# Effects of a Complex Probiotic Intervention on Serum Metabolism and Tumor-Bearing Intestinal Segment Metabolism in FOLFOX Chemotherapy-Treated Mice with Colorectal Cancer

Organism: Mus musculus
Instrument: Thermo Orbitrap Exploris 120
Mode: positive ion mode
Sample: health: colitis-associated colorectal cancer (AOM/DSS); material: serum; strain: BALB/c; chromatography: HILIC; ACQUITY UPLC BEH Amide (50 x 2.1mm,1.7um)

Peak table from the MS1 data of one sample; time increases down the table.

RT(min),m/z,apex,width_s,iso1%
1.44,827.601,1.7e5,13,51
1.44,1069.082,1.1e5,9,-
1.45,226.082,1.2e6,6,10
1.45,90.410,9.7e5,4,-
1.45,1030.086,1.0e5,5,-
1.45,1069.749,9.3e4,11,-
1.45,954.580,8.2e4,12,-
1.46,428.374,1.2e6,11,31
1.46,87.044,2.2e5,3,-
1.46,981.410,2.1e5,18,-
1.47,90.521,8.5e5,3,-
1.47,831.637,6.4e5,12,59
1.47,113.046,8.9e4,10,-
1.49,90.410,1.9e6,2,-
1.49,90.186,6.7e5,3,-
1.49,446.326,1.8e5,9,-
1.49,89.625,1.8e5,13,-
1.49,89.290,1.2e5,10,-
1.49,818.408,1.1e5,13,-
1.49,807.735,1.1e5,8,-
1.50,803.606,2.5e6,13,61
1.50,834.655,6.4e5,15,-
1.50,89.514,3.7e5,14,-
1.50,290.128,1.8e5,4,-
1.50,840.702,1.7e5,12,-
1.50,1113.088,1.4e5,17,-
1.50,1070.414,1.3e5,6,-
1.50,979.583,1.1e5,11,-
1.50,730.069,9.4e4,6,-
1.51,425.345,7.0e5,9,-
1.51,791.605,2.7e5,14,-
1.51,801.588,1.7e5,9,-
1.51,414.358,1.6e5,11,-
1.51,273.102,1.5e5,3,-
1.51,218.989,1.1e5,3,-
1.51,258.170,1.0e5,3,-
1.51,512.415,8.6e4,4,-
1.52,159.051,2.5e6,6,6
1.52,116.045,8.8e5,5,-
1.52,203.015,2.9e5,5,-
1.52,198.062,2.6e5,4,-
1.52,841.715,1.9e5,12,53
1.52,181.033,1.5e5,5,-
1.52,88.050,1.1e5,4,-
1.52,1192.594,7.9e4,8,102
1.53,833.652,1.1e6,17,-
1.53,829.620,3.1e5,12,57
1.53,176.078,2.8e5,5,-
1.53,839.700,2.6e5,13,-
1.53,819.637,1.4e5,9,66
1.53,908.077,1.0e5,3,-
1.54,424.342,2.7e6,9,-
1.54,166.072,1.4e6,5,9
1.54,827.701,8.6e5,11,54
1.54,89.738,7.9e5,11,-
1.54,89.849,4.0e5,10,-
1.54,594.376,1.7e5,13,-
1.54,792.610,1.6e5,13,-
1.54,277.216,1.2e5,16,-
1.54,295.226,9.7e4,6,-
1.54,813.079,8.7e4,7,-
1.54,608.392,7.1e4,3,-
1.55,90.297,7.3e5,5,-
1.55,793.621,6.8e5,11,52
1.55,116.107,6.6e5,3,-
1.55,422.326,2.4e5,8,-
1.55,141.066,9.0e4,12,-
1.55,194.070,7.9e4,8,-
1.55,189.066,7.5e4,7,-
1.56,88.852,4.0e5,5,-
1.56,837.674,3.8e5,11,25
1.56,818.701,7.7e4,3,-
1.57,825.684,3.4e5,11,68
1.57,74.060,8.4e4,8,-
1.57,344.227,8.1e4,5,-
1.59,835.665,1.9e6,11,-
1.59,133.072,1.5e6,5,-
1.59,155.054,3.4e5,5,-
1.59,852.643,2.3e5,7,-
1.59,1000.409,1.2e5,9,-
1.59,551.561,9.7e4,5,-
1.59,822.400,7.8e4,5,-
1.59,1192.005,7.4e4,5,-
1.60,398.326,1.3e6,7,26
1.60,90.633,5.5e5,9,-
1.60,271.092,4.6e5,6,-
1.60,90.066,2.7e5,5,-
1.60,395.298,1.3e5,5,-
1.60,814.557,1.2e5,7,-
1.60,291.999,9.6e4,6,-
1.61,90.521,2.3e6,10,-
1.61,90.186,1.8e6,9,-
1.61,90.297,9.2e5,5,-
1.61,88.852,5.1e5,9,-
1.61,88.964,2.6e5,12,-
1.61,803.694,2.3e5,7,-
1.61,89.962,2.0e5,11,-
1.61,795.629,1.7e5,10,-
1.61,397.314,1.3e5,6,-
1.61,203.423,8.1e4,5,-
1.62,822.652,1.6e5,12,62
1.62,464.386,1.6e5,7,-
1.62,386.326,1.3e5,6,-
1.62,722.052,7.6e4,13,-
1.63,814.607,2.2e5,8,-
1.63,819.738,1.2e5,5,-
1.63,124.039,9.1e4,4,-
1.64,103.131,2.7e5,36,-
1.64,821.736,1.3e5,3,-
1.64,1038.079,1.2e5,6,-
1.65,130.065,5.6e5,6,-
1.65,926.078,1.1e5,13,-
1.66,88.112,1.2e5,9,-
1.67,208.097,2.2e6,3,-
1.67,81.290,1.2e6,4,-
1.67,240.071,1.0e6,2,-
1.67,139.050,8.1e5,3,-
1.67,166.086,5.7e5,2,-
1.69,194.081,2.5e6,3,-
1.69,79.230,2.1e6,7,-
1.69,79.452,1.8e6,13,-
1.69,609.057,1.0e6,2,-
1.69,185.071,9.3e5,2,-
1.69,77.951,9.2e5,3,-
1.69,447.051,7.7e5,3,-
1.69,214.086,7.4e5,3,-
1.69,737.990,7.1e5,3,-
1.69,817.699,6.5e5,3,-
1.69,116.070,5.6e5,16,-
1.69,720.019,5.3e5,6,-
1.69,130.050,4.6e5,8,-
1.69,394.295,4.4e5,9,-
1.69,264.107,3.4e5,4,-
1.69,472.556,3.0e5,2,-
1.69,114.055,2.3e5,7,-
1.70,81.066,2.3e6,2,-
1.70,797.653,2.1e6,4,49
1.70,771.638,2.1e6,4,67
1.70,781.620,2.1e6,9,39
1.70,159.076,1.5e6,5,-
1.70,733.994,1.4e6,3,-
1.70,112.050,1.2e6,5,-
1.70,166.072,9.9e5,5,-
1.70,87.295,9.4e5,9,-
1.70,779.603,7.7e5,4,-
1.70,84.181,7.1e5,3,-
1.70,902.571,7.1e5,3,-
1.70,84.405,6.9e5,4,-
1.70,396.311,6.7e5,8,-
1.70,780.609,6.1e5,3,-
1.70,807.569,5.7e5,9,-
1.70,769.616,5.0e5,5,-
1.70,360.976,4.7e5,2,-
1.70,87.407,4.4e5,9,-
1.70,220.108,3.9e5,11,-
1.70,594.448,3.6e5,2,-
1.70,87.519,3.4e5,3,-
1.70,80.842,3.4e5,3,-
1.70,84.292,3.3e5,3,-
1.70,84.516,3.3e5,3,-
1.70,87.071,3.1e5,7,-
1.70,562.424,2.2e5,5,-
1.70,302.088,1.9e5,5,-
1.70,87.631,1.7e5,9,-
1.71,835.664,2.4e6,4,58
1.71,760.583,2.4e6,10,38
1.71,751.574,1.7e6,4,57
1.71,298.114,1.7e6,5,-
1.71,851.637,1.7e6,4,57
1.71,580.432,1.6e6,5,-
1.71,81.177,1.1e6,5,-
1.71,76.618,1.0e6,3,-
1.71,739.575,7.7e5,5,57
1.71,803.662,7.1e5,6,55
1.71,849.619,6.2e5,3,-
1.71,600.404,4.9e5,5,-
1.71,358.295,4.5e5,5,-
1.71,828.707,3.5e5,3,-
1.71,82.847,3.4e5,3,-
1.71,90.055,3.3e5,4,-
1.71,92.037,2.4e5,5,-
1.71,338.342,1.9e5,11,-
1.72,115.086,1.8e6,5,-
1.72,118.032,1.6e6,11,-
1.72,536.406,1.4e6,5,25
1.72,810.602,1.3e6,9,-
1.72,767.542,1.2e6,4,-
1.72,726.056,1.1e6,3,-
1.72,784.586,1.1e6,6,-
1.72,777.495,9.7e5,5,52
1.72,83.060,7.8e5,14,-
1.72,81.513,7.1e5,5,-
1.72,281.149,5.9e5,3,-
1.72,862.627,5.6e5,4,-
1.72,763.521,5.4e5,3,-
1.72,82.504,4.3e5,5,-
1.72,708.595,4.1e5,6,-
1.72,392.279,4.0e5,5,-
1.72,218.092,3.5e5,11,-
1.72,580.362,3.2e5,5,-
